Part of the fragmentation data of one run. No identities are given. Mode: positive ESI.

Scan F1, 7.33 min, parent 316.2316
strong (>30%): 212.2373 316.2284
medium (5-30%): 109.1023 149.0610 227.1863 240.0027 243.1229 259.0169 270.2181 299.1991

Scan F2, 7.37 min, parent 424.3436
strong (>30%): 424.3390
medium (5-30%): 85.0285 129.0886 137.1376 331.2219 339.2159
weak (<5%): 86.0306 245.2261 269.1429 390.9918

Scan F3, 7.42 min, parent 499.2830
strong (>30%): 184.0739 459.2472 475.2150 496.3404 497.3398 499.2897
medium (5-30%): 104.1067 154.9435 185.0763 339.2880

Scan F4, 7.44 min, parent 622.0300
strong (>30%): 622.0267
medium (5-30%): 104.1061 323.2248 413.9845 475.2170 475.9872 524.2929 540.0087 619.3683 620.3683

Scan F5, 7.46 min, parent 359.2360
strong (>30%): 256.2143 359.2354
medium (5-30%): 182.1923 196.2066 198.2244 257.2222 282.1612 290.1592 339.2200 357.2446

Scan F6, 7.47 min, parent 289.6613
strong (>30%): 86.0957 104.1055 153.0085 184.0697 214.9428 240.1005 256.0000 270.9703 281.1644 288.1396

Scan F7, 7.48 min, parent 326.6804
strong (>30%): 184.0732 290.1622
medium (5-30%): 118.9201 131.0004 136.9325 198.9706 291.1558 296.0572 314.0640 326.6813

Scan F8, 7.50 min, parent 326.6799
strong (>30%): 290.1650 326.6811
medium (5-30%): 167.0466 184.0718 199.9745 280.1447 280.8367 281.1591 289.8520 314.0598

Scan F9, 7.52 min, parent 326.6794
strong (>30%): 167.0426 290.1629 326.6802
medium (5-30%): 118.9191 184.0807 279.1228 281.1569 281.3405 286.9720 301.1633

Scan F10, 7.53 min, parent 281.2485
strong (>30%): 97.1037 104.1036 111.1192 118.9223 135.1175 167.0429 184.0731 190.9620 216.9788 264.2360

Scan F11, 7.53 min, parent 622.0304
strong (>30%): 622.0258
medium (5-30%): 104.1065 329.9605 540.0144
weak (<5%): 204.9755 331.9550 351.9596 413.9751 619.3752 620.3949

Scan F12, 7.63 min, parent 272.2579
strong (>30%): 272.2614
medium (5-30%): 95.0836 99.0853 203.9823 207.2170 214.1064 235.2140 237.2190 240.1596 244.2655

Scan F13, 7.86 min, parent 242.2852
strong (>30%): 242.2864
medium (5-30%): 85.1007 172.9483 226.9393
weak (<5%): 135.0173 157.1562 176.9140 218.1301 219.1295 222.1288

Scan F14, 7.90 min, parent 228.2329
strong (>30%): 228.2348
medium (5-30%): 115.0371 115.9662 158.0305 162.9740 163.9681 186.0130 199.1092 208.9753 226.2155

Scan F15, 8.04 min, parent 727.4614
strong (>30%): 727.4618
weak (<5%): 199.0931 215.0868 273.9958 287.1527 290.2564 641.3423 642.3632 723.5118 724.4926

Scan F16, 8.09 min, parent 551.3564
strong (>30%): 551.3561
medium (5-30%): 548.2996
weak (<5%): 195.0036 207.9981 341.3045 461.2635 465.2426 526.9872 527.9935 549.3006

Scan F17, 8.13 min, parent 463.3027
strong (>30%): 463.3039
medium (5-30%): 183.0439 337.2743
weak (<5%): 109.1096 155.0087 175.1529 338.2832 393.2164 445.2672 446.2740

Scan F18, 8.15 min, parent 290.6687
strong (>30%): 104.1080 123.1400 149.0138 167.0450 172.9522 239.8954 240.1066 269.9729 273.9554 282.1670

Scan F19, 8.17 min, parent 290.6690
strong (>30%): 104.1088 153.0007 156.9840 187.9250 267.2697 270.0030 273.0177 282.0229 282.1577 285.2321

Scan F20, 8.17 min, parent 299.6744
strong (>30%): 184.0741 299.6766
medium (5-30%): 158.0408 172.9416 172.9551 211.2004 228.9804 240.1047 291.1355 291.1676

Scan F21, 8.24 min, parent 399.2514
strong (>30%): 399.2521
weak (<5%): 91.0528 129.0809 134.0638 167.0191 261.2171 263.1280 294.9566 335.1916 372.2625

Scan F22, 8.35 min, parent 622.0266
strong (>30%): 622.0303
medium (5-30%): 269.9378 413.9764 455.9825 558.0108
weak (<5%): 303.6798 383.0689 477.9977 540.0093 619.3486

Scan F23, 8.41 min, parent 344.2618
strong (>30%): 344.2616
medium (5-30%): 87.0135 119.0827 163.0702 241.2780 277.9852 296.0764 303.1561 329.9728 342.2715

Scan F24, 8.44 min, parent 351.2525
strong (>30%): 351.2531
medium (5-30%): 311.1848 348.7428 349.1823
weak (<5%): 190.1623 216.0094 221.2383 309.0695 331.2860 336.0759

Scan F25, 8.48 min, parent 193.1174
strong (>30%): 131.0052 135.0457 193.1203
medium (5-30%): 95.0858 111.0800 112.9923 123.1187 135.1220 167.0229 184.1068

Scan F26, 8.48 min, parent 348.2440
strong (>30%): 311.1900 348.2448
medium (5-30%): 112.0284 121.0366 131.0001 193.1153 223.0480 237.2214 329.1987 329.2571

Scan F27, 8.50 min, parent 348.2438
strong (>30%): 311.1892 329.1985 348.2422
medium (5-30%): 112.0281 131.0053 149.0112 230.1373 237.2155 329.1629 330.2048

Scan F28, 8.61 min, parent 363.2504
strong (>30%): 363.2516
medium (5-30%): 105.0714 185.0128 213.2203 239.1847 265.0954 303.9402 325.7259 335.0493 361.2787

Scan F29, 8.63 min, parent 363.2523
strong (>30%): 363.2493
medium (5-30%): 151.1126 185.1311 246.1194 295.0626 296.1383 337.0156 361.1392 361.1748 361.2930

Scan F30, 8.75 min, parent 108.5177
strong (>30%): 96.0103 98.0141
medium (5-30%): 85.0060 87.0062 90.9472 105.0287 107.0174

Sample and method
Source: Mus musculus
Mass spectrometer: maXis
Preparation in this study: Tissue and biofluid extracts analysed by LC-MS/MS on a Bruker maXis qTOF; dilution series and pooled mixes included as quality controls.
Sample: material: small intestine; treatment: saline, Streptococcus
Title: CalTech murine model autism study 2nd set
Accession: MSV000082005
